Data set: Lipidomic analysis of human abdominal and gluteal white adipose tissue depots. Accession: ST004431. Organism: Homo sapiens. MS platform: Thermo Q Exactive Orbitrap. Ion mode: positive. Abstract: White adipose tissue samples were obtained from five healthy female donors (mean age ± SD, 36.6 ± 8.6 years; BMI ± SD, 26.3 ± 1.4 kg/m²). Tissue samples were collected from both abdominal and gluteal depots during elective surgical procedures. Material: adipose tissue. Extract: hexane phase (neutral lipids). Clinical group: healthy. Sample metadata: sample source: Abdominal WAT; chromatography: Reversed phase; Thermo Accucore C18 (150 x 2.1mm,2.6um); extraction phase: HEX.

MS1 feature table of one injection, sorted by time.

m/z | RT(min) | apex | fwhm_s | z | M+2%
389.8738 | 0.18 | 2.1e4 | 32 | - | -
689.9943 | 0.23 | 2.7e4 | 21 | - | -
878.6427 | 0.23 | 2.2e4 | 32 | - | -
253.1283 | 0.27 | 1.7e4 | 27 | - | -
265.8724 | 0.32 | 2.0e4 | 24 | - | -
601.4722 | 0.32 | 1.8e4 | 19 | - | -
300.2537 | 0.36 | 2.1e4 | 21 | - | -
401.1758 | 0.36 | 2.0e4 | 24 | - | -
262.2534 | 0.36 | 1.8e4 | 27 | - | -
595.3730 | 0.40 | 1.9e4 | 21 | - | -
415.1063 | 0.45 | 1.9e4 | 16 | - | -
251.1645 | 0.54 | 1.9e4 | 24 | - | -
422.2913 | 0.54 | 1.8e4 | 16 | - | -
667.9815 | 0.58 | 3.0e4 | 27 | - | -
387.1371 | 0.58 | 1.7e4 | 19 | - | -
316.2120 | 0.76 | 7.6e5 | 11 | - | -
564.3597 | 0.76 | 4.1e5 | 11 | - | -
430.9143 | 0.76 | 2.9e5 | 11 | - | -
608.3861 | 0.76 | 2.5e5 | 13 | - | -
362.9266 | 0.76 | 2.3e5 | 11 | - | -
652.4123 | 0.76 | 2.1e5 | 13 | - | -
637.4039 | 0.76 | 1.7e5 | 11 | - | -
352.8976 | 0.76 | 1.5e5 | 11 | - | -
447.9044 | 0.76 | 1.4e5 | 13 | - | -
696.4388 | 0.76 | 1.4e5 | 16 | - | -
674.2582 | 0.76 | 1.2e5 | 13 | - | -
599.3802 | 0.76 | 1.1e5 | 11 | - | -
593.3781 | 0.76 | 1.1e5 | 11 | - | -
645.0747 | 0.76 | 9.9e4 | 16 | - | -
615.7242 | 0.76 | 6.6e4 | 8 | - | -
586.8023 | 0.76 | 5.8e4 | 21 | - | -
261.1120 | 0.80 | 1.6e6 | 11 | - | -
284.2071 | 0.80 | 1.5e6 | 8 | - | -
476.3071 | 0.80 | 1.2e6 | 11 | - | -
273.1369 | 0.80 | 8.3e5 | 8 | - | -
520.3335 | 0.80 | 7.6e5 | 11 | - | -
314.1814 | 0.80 | 2.2e5 | 8 | - | -
330.2276 | 0.80 | 2.0e5 | 8 | - | -
402.2341 | 0.80 | 1.8e5 | 13 | - | -
272.1858 | 0.80 | 1.5e5 | 16 | - | -
272.9448 | 0.80 | 1.2e5 | 16 | - | -
560.8723 | 0.80 | 1.2e5 | 13 | - | -
482.8561 | 0.80 | 6.8e4 | 19 | - | -
402.2704 | 0.85 | 1.6e6 | 8 | - | -
342.2127 | 0.85 | 1.3e6 | 11 | - | -
251.1759 | 0.85 | 1.3e6 | 11 | - | -
298.1865 | 0.85 | 1.3e6 | 11 | - | -
386.2390 | 0.85 | 9.3e5 | 11 | - | -
312.2021 | 0.85 | 8.7e5 | 8 | - | -
372.2231 | 0.85 | 6.1e5 | 11 | - | -
273.1676 | 0.85 | 5.8e5 | 14 | - | -
328.2333 | 0.85 | 5.2e5 | 11 | - | -
430.2655 | 0.85 | 4.2e5 | 11 | - | -
400.2547 | 0.85 | 3.4e5 | 16 | - | -
298.2229 | 0.85 | 3.3e5 | 8 | - | -
372.2597 | 0.85 | 2.7e5 | 11 | - | -
300.2782 | 0.85 | 2.7e5 | 14 | - | -
342.2489 | 0.85 | 2.0e5 | 8 | - | -
294.2427 | 0.85 | 1.1e5 | 19 | - | -
287.1476 | 0.85 | 8.6e4 | 27 | - | -
258.2069 | 0.85 | 6.2e4 | 30 | - | -
268.2123 | 0.89 | 1.0e6 | 14 | - | -
252.2174 | 0.89 | 7.4e5 | 16 | - | -
255.1572 | 0.89 | 6.6e5 | 8 | - | -
309.2275 | 0.89 | 4.8e5 | 11 | - | -
299.1106 | 0.89 | 4.5e5 | 8 | - | -
295.2121 | 0.89 | 3.5e5 | 16 | - | -
293.1963 | 0.89 | 2.1e5 | 14 | - | -
310.2228 | 0.89 | 9.4e4 | 27 | - | -
267.1594 | 0.89 | 9.3e4 | 33 | - | -
323.2186 | 0.94 | 1.7e5 | 8 | - | -
368.2644 | 0.94 | 1.0e5 | 14 | - | -
297.1694 | 0.94 | 6.2e4 | 24 | - | -
462.3583 | 0.98 | 1.6e6 | 8 | - | -
262.2381 | 0.98 | 1.2e6 | 16 | - | -
262.1288 | 0.98 | 9.9e5 | 11 | - | -
451.2310 | 0.98 | 2.5e5 | 13 | - | -
299.1833 | 0.98 | 2.2e5 | 8 | - | -
474.3071 | 0.98 | 2.1e5 | 14 | - | -
308.1707 | 0.98 | 1.4e5 | 11 | - | -
279.0934 | 0.98 | 1.4e5 | 8 | - | -
861.5982 | 0.98 | 1.1e5 | 35 | - | -
304.1761 | 0.98 | 9.0e4 | 11 | - | -
330.1914 | 0.98 | 7.3e4 | 14 | - | -
251.1647 | 0.98 | 7.0e4 | 30 | - | -
440.3183 | 0.98 | 6.9e4 | 16 | - | -
300.2538 | 0.98 | 5.6e4 | 24 | - | -
271.1540 | 0.98 | 5.1e4 | 22 | - | -
307.1900 | 0.98 | 5.1e4 | 43 | - | -
297.2062 | 0.98 | 4.3e4 | 30 | - | -
728.5164 | 1.03 | 1.6e6 | 14 | 1 | 9
304.3002 | 1.03 | 1.0e6 | 11 | 1 | -
772.5428 | 1.03 | 9.0e5 | 14 | 1 | 17
376.3063 | 1.03 | 8.9e5 | 11 | 1 | -
357.1474 | 1.03 | 7.2e5 | 11 | - | -
371.1631 | 1.03 | 6.4e5 | 11 | 1 | -
343.2958 | 1.03 | 6.2e5 | 8 | - | -
816.5690 | 1.03 | 5.7e5 | 14 | 1 | -
414.2856 | 1.03 | 5.4e5 | 8 | - | -
371.3272 | 1.03 | 4.6e5 | 11 | - | -
460.2706 | 1.03 | 4.5e5 | 16 | - | -
311.1855 | 1.03 | 4.3e5 | 11 | - | -
415.2120 | 1.03 | 4.2e5 | 11 | - | -
468.3904 | 1.03 | 4.1e5 | 13 | 1 | -
319.2846 | 1.03 | 3.5e5 | 11 | - | -
432.2386 | 1.03 | 3.2e5 | 8 | - | -
354.2282 | 1.03 | 3.2e5 | 11 | - | -
395.2885 | 1.03 | 2.9e5 | 16 | 2 | -
460.2940 | 1.03 | 2.8e5 | 11 | - | -
504.3207 | 1.03 | 2.8e5 | 8 | - | -
395.3647 | 1.03 | 2.5e5 | 19 | - | -
512.4165 | 1.03 | 2.4e5 | 16 | 1 | -
329.0054 | 1.03 | 2.4e5 | 11 | - | -
392.2650 | 1.03 | 2.4e5 | 13 | - | -
356.2436 | 1.03 | 2.3e5 | 11 | - | -
385.1787 | 1.03 | 2.3e5 | 13 | - | -
271.1887 | 1.03 | 2.3e5 | 13 | - | -
682.3641 | 1.03 | 2.2e5 | 11 | - | -
548.3473 | 1.03 | 2.2e5 | 11 | - | -
267.1233 | 1.03 | 2.2e5 | 11 | - | -
328.2121 | 1.03 | 2.1e5 | 11 | - | -
382.2590 | 1.03 | 2.0e5 | 8 | - | -
295.1907 | 1.03 | 2.0e5 | 11 | - | -
285.1334 | 1.03 | 1.8e5 | 11 | - | -
265.1803 | 1.03 | 1.8e5 | 13 | - | -
288.2537 | 1.03 | 1.8e5 | 11 | - | -
336.3112 | 1.03 | 1.8e5 | 13 | - | -
337.2004 | 1.03 | 1.8e5 | 11 | - | -
416.2681 | 1.03 | 1.8e5 | 8 | - | -
258.2795 | 1.03 | 1.7e5 | 8 | - | -
328.2485 | 1.03 | 1.6e5 | 11 | - | -
592.3733 | 1.03 | 1.5e5 | 11 | - | -
491.1125 | 1.03 | 1.4e5 | 13 | - | -
342.3733 | 1.03 | 1.3e5 | 11 | - | -
255.1959 | 1.03 | 1.2e5 | 11 | - | -
372.2386 | 1.03 | 1.2e5 | 19 | - | -
294.2641 | 1.03 | 1.2e5 | 8 | - | -
286.3106 | 1.03 | 1.2e5 | 8 | - | -
404.3376 | 1.03 | 1.2e5 | 11 | - | -
253.2164 | 1.03 | 1.1e5 | 13 | - | -
513.3399 | 1.03 | 1.1e5 | 24 | - | -
601.3935 | 1.03 | 1.1e5 | 24 | - | -
270.3160 | 1.03 | 1.1e5 | 16 | - | -
341.2693 | 1.03 | 1.1e5 | 11 | - | -
674.5063 | 1.03 | 1.1e5 | 8 | - | -
332.2797 | 1.03 | 1.1e5 | 14 | - | -
370.2591 | 1.03 | 1.0e5 | 22 | - | -
253.1437 | 1.03 | 1.0e5 | 22 | - | -
412.1887 | 1.03 | 9.7e4 | 16 | - | -
557.3667 | 1.03 | 9.7e4 | 24 | - | -
363.2930 | 1.03 | 9.6e4 | 16 | - | -
386.2544 | 1.03 | 9.6e4 | 22 | - | -
488.3252 | 1.03 | 9.5e4 | 8 | - | -
337.2353 | 1.03 | 9.4e4 | 14 | - | -
269.1752 | 1.03 | 8.9e4 | 27 | - | -
313.2371 | 1.03 | 8.9e4 | 11 | - | -
331.0022 | 1.03 | 8.8e4 | 8 | - | -
330.2644 | 1.03 | 8.7e4 | 13 | - | -
302.2330 | 1.03 | 8.5e4 | 11 | - | -
363.3107 | 1.03 | 8.4e4 | 13 | - | -
425.2877 | 1.03 | 8.3e4 | 24 | - | -
323.1856 | 1.03 | 8.1e4 | 8 | - | -
636.4002 | 1.03 | 8.0e4 | 8 | - | -
381.2618 | 1.03 | 7.8e4 | 24 | - | -
448.2920 | 1.03 | 7.7e4 | 13 | - | -
400.2701 | 1.03 | 7.7e4 | 22 | - | -
362.2540 | 1.03 | 7.6e4 | 62 | - | -
279.1957 | 1.03 | 7.4e4 | 22 | - | -
358.2956 | 1.03 | 7.4e4 | 8 | - | -
536.8926 | 1.03 | 7.3e4 | 19 | - | -
370.2228 | 1.03 | 6.9e4 | 11 | - | -
340.2493 | 1.03 | 6.8e4 | 16 | - | -
344.2433 | 1.03 | 6.6e4 | 16 | - | -
346.2228 | 1.03 | 6.2e4 | 11 | - | -
624.9449 | 1.03 | 5.6e4 | 22 | - | -
316.2486 | 1.03 | 4.6e4 | 27 | - | -
263.1645 | 1.03 | 4.3e4 | 41 | - | -
330.3370 | 1.07 | 4.1e5 | 16 | - | -
326.1965 | 1.07 | 4.0e5 | 13 | - | -
375.3223 | 1.07 | 3.8e5 | 13 | - | -
318.1916 | 1.07 | 2.7e5 | 11 | - | -
285.3349 | 1.07 | 2.4e5 | 16 | - | -
429.1225 | 1.07 | 9.1e4 | 14 | - | -
421.2911 | 1.07 | 7.9e4 | 8 | - | -
356.3892 | 1.07 | 6.9e4 | 16 | - | -
298.2018 | 1.16 | 6.6e5 | 11 | - | -
310.2019 | 1.16 | 3.8e5 | 11 | - | -
293.1750 | 1.16 | 1.7e5 | 14 | - | -
338.2330 | 1.16 | 1.5e5 | 11 | - | -
326.2331 | 1.16 | 1.4e5 | 19 | - | -
308.7629 | 1.16 | 7.3e4 | 8 | - | -
250.8043 | 1.16 | 6.9e4 | 8 | - | -
274.2019 | 1.16 | 6.7e4 | 16 | - | -
376.2703 | 1.16 | 6.1e4 | 11 | - | -
302.1966 | 1.16 | 5.0e4 | 51 | - | -
342.8085 | 1.16 | 3.6e4 | 30 | - | -
400.7676 | 1.16 | 3.2e4 | 19 | - | -
252.8013 | 1.16 | 3.2e4 | 11 | - | -
274.8212 | 1.16 | 2.2e4 | 16 | - | -
369.1914 | 1.21 | 2.3e5 | 11 | - | -
328.1337 | 1.21 | 2.3e5 | 11 | - | -
342.2280 | 1.21 | 2.2e5 | 11 | - | -
325.2013 | 1.21 | 1.3e5 | 33 | - | -
314.2327 | 1.21 | 6.0e4 | 24 | - | -
402.7646 | 1.21 | 3.7e4 | 11 | - | -
330.8353 | 1.21 | 3.0e4 | 16 | - | -
426.7819 | 1.21 | 2.7e4 | 16 | - | -
282.8354 | 1.21 | 2.6e4 | 19 | - | -
425.3171 | 1.25 | 6.6e4 | 11 | - | -
268.8648 | 1.25 | 5.5e4 | 51 | - | -
270.8618 | 1.25 | 3.9e4 | 65 | - | -
283.2267 | 1.25 | 3.8e4 | 163 | - | -
326.8232 | 1.25 | 3.2e4 | 27 | - | -
347.1834 | 1.25 | 3.2e4 | 22 | - | -
283.1909 | 1.30 | 3.4e5 | 11 | - | -
290.2694 | 1.30 | 2.5e5 | 11 | - | -
300.2173 | 1.30 | 1.7e5 | 11 | - | -
262.9262 | 1.30 | 4.0e4 | 102 | - | -
324.2752 | 1.30 | 3.3e4 | 14 | - | -
256.1760 | 1.30 | 2.4e4 | 14 | - | -
444.3480 | 1.35 | 7.8e5 | 14 | 1 | -
323.2221 | 1.35 | 3.6e5 | 11 | - | -
356.2436 | 1.35 | 3.3e5 | 14 | - | -
368.2801 | 1.35 | 1.2e5 | 8 | - | -
299.1759 | 1.35 | 1.0e5 | 11 | - | -
336.8522 | 1.35 | 4.7e4 | 115 | - | -
328.0819 | 1.35 | 3.0e4 | 16 | - | -
348.2383 | 1.39 | 1.1e6 | 8 | - | -
316.1545 | 1.39 | 1.8e5 | 14 | - | -
309.2063 | 1.39 | 1.8e5 | 22 | - | -
334.2227 | 1.39 | 9.0e4 | 11 | - | -
404.8394 | 1.39 | 3.7e4 | 105 | - | -
352.8371 | 1.39 | 3.5e4 | 67 | - | -
338.8492 | 1.39 | 3.2e4 | 51 | - | -
299.2222 | 1.39 | 2.8e4 | 27 | - | -
354.2643 | 1.39 | 2.6e4 | 14 | - | -
252.1597 | 1.39 | 2.5e4 | 38 | - | -
293.2114 | 1.44 | 9.1e4 | 41 | - | -
408.8515 | 1.44 | 6.6e4 | 115 | - | -
302.1540 | 1.44 | 5.8e4 | 11 | - | -
319.2255 | 1.44 | 4.0e4 | 70 | - | -
369.8276 | 1.44 | 3.9e4 | 91 | - | -
396.8469 | 1.44 | 3.4e4 | 94 | - | -
286.8471 | 1.44 | 3.3e4 | 41 | - | -
277.2164 | 1.44 | 3.1e4 | 81 | - | -
328.8591 | 1.44 | 3.1e4 | 35 | - | -
285.8552 | 1.44 | 2.9e4 | 38 | - | -
315.1789 | 1.44 | 2.3e4 | 41 | - | -
337.2374 | 1.48 | 3.8e5 | 11 | - | -
336.2535 | 1.48 | 3.7e5 | 11 | - | -
339.2168 | 1.48 | 3.0e5 | 13 | 1 | -
281.1751 | 1.48 | 2.9e5 | 11 | - | -
350.2691 | 1.48 | 2.0e5 | 11 | - | -
326.2118 | 1.48 | 1.2e5 | 11 | 1 | -
384.2748 | 1.48 | 1.0e5 | 22 | - | -
259.1697 | 1.48 | 9.3e4 | 11 | - | -
426.3243 | 1.48 | 7.1e4 | 24 | - | -
361.1992 | 1.48 | 5.9e4 | 19 | - | -
476.8391 | 1.48 | 5.8e4 | 91 | - | -
297.8979 | 1.48 | 5.5e4 | 30 | - | -
818.5757 | 1.48 | 4.7e4 | 123 | - | -
313.9033 | 1.48 | 4.6e4 | 46 | - | -
469.3144 | 1.48 | 4.2e4 | 117 | - | -
406.8368 | 1.48 | 4.1e4 | 19 | - | -
294.8675 | 1.48 | 3.8e4 | 112 | - | -
878.6419 | 1.48 | 3.6e4 | 56 | - | -
453.8010 | 1.48 | 3.5e4 | 59 | - | -
638.3098 | 1.48 | 3.4e4 | 22 | - | -
337.2012 | 1.53 | 3.2e5 | 11 | - | -
350.8929 | 1.53 | 1.5e5 | 123 | - | -
354.2276 | 1.53 | 1.2e5 | 16 | - | -
368.8227 | 1.53 | 6.8e4 | 150 | - | -
284.9083 | 1.53 | 6.7e4 | 219 | - | -
353.8422 | 1.53 | 4.9e4 | 43 | - | -
435.8708 | 1.53 | 4.6e4 | 118 | - | -
300.9159 | 1.53 | 4.4e4 | 62 | - | -
288.2901 | 1.53 | 4.0e4 | 110 | - | -
421.8301 | 1.53 | 4.0e4 | 30 | - | -
363.8307 | 1.53 | 4.0e4 | 59 | - | -
367.8830 | 1.53 | 4.0e4 | 88 | - | -
322.8260 | 1.53 | 3.5e4 | 107 | - | -
382.8374 | 1.53 | 3.3e4 | 67 | - | -
297.8808 | 1.53 | 3.2e4 | 46 | - | -
301.8401 | 1.53 | 3.1e4 | 27 | - | -
300.8442 | 1.53 | 2.8e4 | 57 | - | -
404.8196 | 1.53 | 2.6e4 | 51 | - | -
293.1752 | 1.57 | 1.0e6 | 11 | 1 | -
312.2537 | 1.57 | 5.5e5 | 11 | - | -
338.2327 | 1.57 | 3.2e5 | 11 | - | -
289.1778 | 1.57 | 2.2e5 | 8 | - | -
340.8640 | 1.57 | 6.0e4 | 81 | - | -
265.2167 | 1.57 | 4.9e4 | 43 | - | -
281.2114 | 1.57 | 3.9e4 | 81 | - | -
489.8171 | 1.57 | 3.3e4 | 38 | - | -
313.1438 | 1.62 | 1.4e6 | 11 | 1 | -
335.1257 | 1.62 | 1.3e6 | 11 | 1 | -
358.2017 | 1.62 | 1.3e6 | 11 | 1 | -
351.0997 | 1.62 | 7.1e5 | 11 | - | -
372.2748 | 1.62 | 5.1e4 | 11 | - | -
319.8800 | 1.62 | 4.8e4 | 139 | - | -
385.8126 | 1.62 | 4.7e4 | 166 | - | -
302.3058 | 1.66 | 4.3e5 | 11 | - | -
282.9054 | 1.66 | 7.1e4 | 118 | - | -
286.9490 | 1.66 | 5.2e4 | 193 | - | -
668.9704 | 1.66 | 2.7e4 | 27 | - | -
423.2756 | 1.66 | 2.4e4 | 32 | - | -
321.8863 | 1.66 | 2.4e4 | 24 | - | -
269.2479 | 1.71 | 2.2e5 | 16 | 1 | -
314.3058 | 1.71 | 5.3e4 | 11 | - | -
286.2745 | 1.71 | 2.9e4 | 29 | - | -
251.7337 | 1.75 | 5.0e4 | 13 | - | -
297.0830 | 1.75 | 4.1e4 | 37 | - | -
270.2147 | 1.75 | 3.3e4 | 19 | - | -
251.1645 | 1.75 | 2.6e4 | 37 | - | -
267.1724 | 1.80 | 8.3e5 | 11 | 1 | -
389.1124 | 1.80 | 7.1e4 | 35 | - | -
411.0945 | 1.80 | 4.5e4 | 35 | - | -
420.8247 | 1.80 | 4.1e4 | 150 | - | -
646.9573 | 1.80 | 3.0e4 | 30 | - | -
712.0077 | 1.80 | 2.4e4 | 19 | - | -
324.2173 | 1.84 | 1.2e6 | 11 | 1 | -
317.1154 | 1.84 | 6.5e5 | 11 | 1 | -
424.2030 | 1.84 | 2.5e4 | 27 | - | -
258.2069 | 1.84 | 2.4e4 | 24 | - | -
421.2333 | 1.89 | 4.4e5 | 11 | - | -
444.3097 | 1.89 | 4.4e5 | 11 | - | -
294.8788 | 1.89 | 1.2e5 | 281 | - | -
273.1853 | 1.89 | 1.1e5 | 13 | - | -
299.1622 | 1.89 | 7.6e4 | 11 | - | -
255.2323 | 1.89 | 7.0e4 | 40 | - | -
532.3853 | 1.89 | 3.5e4 | 27 | - | -
346.0099 | 1.89 | 2.7e4 | 45 | - | -
419.3169 | 1.89 | 2.6e4 | 11 | - | -
348.8778 | 1.89 | 2.6e4 | 48 | - | -
336.1959 | 1.93 | 1.0e5 | 16 | - | -
444.3324 | 1.93 | 8.1e4 | 21 | - | -
488.3591 | 1.93 | 6.5e4 | 24 | - | -
776.5743 | 1.93 | 3.3e4 | 13 | - | -
440.3600 | 1.93 | 2.7e4 | 11 | - | -
308.2074 | 1.93 | 2.1e4 | 24 | - | -
732.5484 | 1.98 | 5.8e4 | 16 | - | -
386.2904 | 1.98 | 5.8e4 | 11 | - | -
400.3062 | 1.98 | 5.3e4 | 37 | - | -
327.2169 | 1.98 | 4.3e4 | 13 | - | -
384.3476 | 1.98 | 3.8e4 | 11 | - | -
286.3109 | 1.98 | 2.9e4 | 29 | - | -
252.1168 | 1.98 | 2.6e4 | 59 | - | -
299.3507 | 1.98 | 2.4e4 | 32 | - | -
816.5692 | 2.02 | 2.3e5 | 674 | - | -
688.5222 | 2.02 | 1.1e5 | 21 | - | -
323.9321 | 2.02 | 4.3e4 | 75 | - | -
368.2648 | 2.02 | 2.7e4 | 27 | - | -
905.6244 | 2.02 | 2.6e4 | 61 | - | -
416.2676 | 2.02 | 2.4e4 | 11 | - | -
773.5463 | 2.06 | 1.8e5 | 508 | - | -
644.4957 | 2.06 | 1.6e5 | 21 | 1 | -
722.5063 | 2.06 | 8.7e4 | 24 | 1 | -
418.8806 | 2.06 | 8.7e4 | 155 | - | -
295.8838 | 2.06 | 6.6e4 | 284 | - | -
766.5322 | 2.06 | 4.4e4 | 51 | - | -
356.2796 | 2.06 | 4.0e4 | 56 | - | -
425.8417 | 2.06 | 3.8e4 | 72 | - | -
342.9630 | 2.06 | 3.0e4 | 43 | - | -
488.3259 | 2.06 | 2.7e4 | 24 | - | -
948.6478 | 2.06 | 2.3e4 | 24 | - | -
645.4213 | 2.06 | 2.3e4 | 27 | - | -
600.4691 | 2.11 | 2.6e5 | 19 | 1 | -
322.2954 | 2.11 | 2.6e4 | 16 | - | -
311.1857 | 2.11 | 2.3e4 | 11 | - | -
299.1775 | 2.15 | 4.3e5 | 13 | 1 | -
556.4428 | 2.15 | 4.0e5 | 19 | 1 | -
678.4797 | 2.15 | 1.7e5 | 21 | 1 | 22
532.3523 | 2.15 | 3.0e4 | 29 | - | -
634.4535 | 2.20 | 3.7e5 | 19 | 1 | 10
362.8661 | 2.20 | 1.2e5 | 379 | - | -
267.1596 | 2.20 | 8.6e4 | 24 | - | -
340.2487 | 2.20 | 8.2e4 | 13 | - | -
462.3307 | 2.20 | 4.1e4 | 86 | - | -
576.3783 | 2.20 | 3.1e4 | 27 | - | -
303.9392 | 2.20 | 3.0e4 | 65 | - | -
272.1860 | 2.20 | 2.9e4 | 62 | - | -
554.8546 | 2.20 | 2.8e4 | 21 | - | -
488.8133 | 2.20 | 2.1e4 | 21 | - | -
596.4378 | 2.24 | 1.3e6 | 558 | - | -
590.4272 | 2.24 | 7.9e5 | 19 | 1 | 7
512.4165 | 2.24 | 6.2e5 | 21 | 1 | -
421.3361 | 2.24 | 1.8e5 | 299 | - | -
486.8682 | 2.24 | 6.8e4 | 168 | - | -
279.1958 | 2.24 | 6.5e4 | 16 | - | -
549.3808 | 2.24 | 4.6e4 | 142 | - | -
325.2372 | 2.24 | 4.6e4 | 13 | - | -
290.2845 | 2.24 | 3.0e4 | 32 | - | -
503.8584 | 2.24 | 2.9e4 | 80 | - | -
378.8397 | 2.24 | 2.7e4 | 45 | - | -
498.4013 | 2.24 | 2.4e4 | 32 | - | -
546.4010 | 2.29 | 1.6e6 | 16 | 1 | 7
468.3902 | 2.29 | 9.3e5 | 19 | 1 | 4
403.2332 | 2.29 | 6.3e5 | 11 | 1 | -
425.2151 | 2.29 | 6.2e5 | 11 | 1 | -
509.3887 | 2.29 | 3.8e5 | 545 | - | -
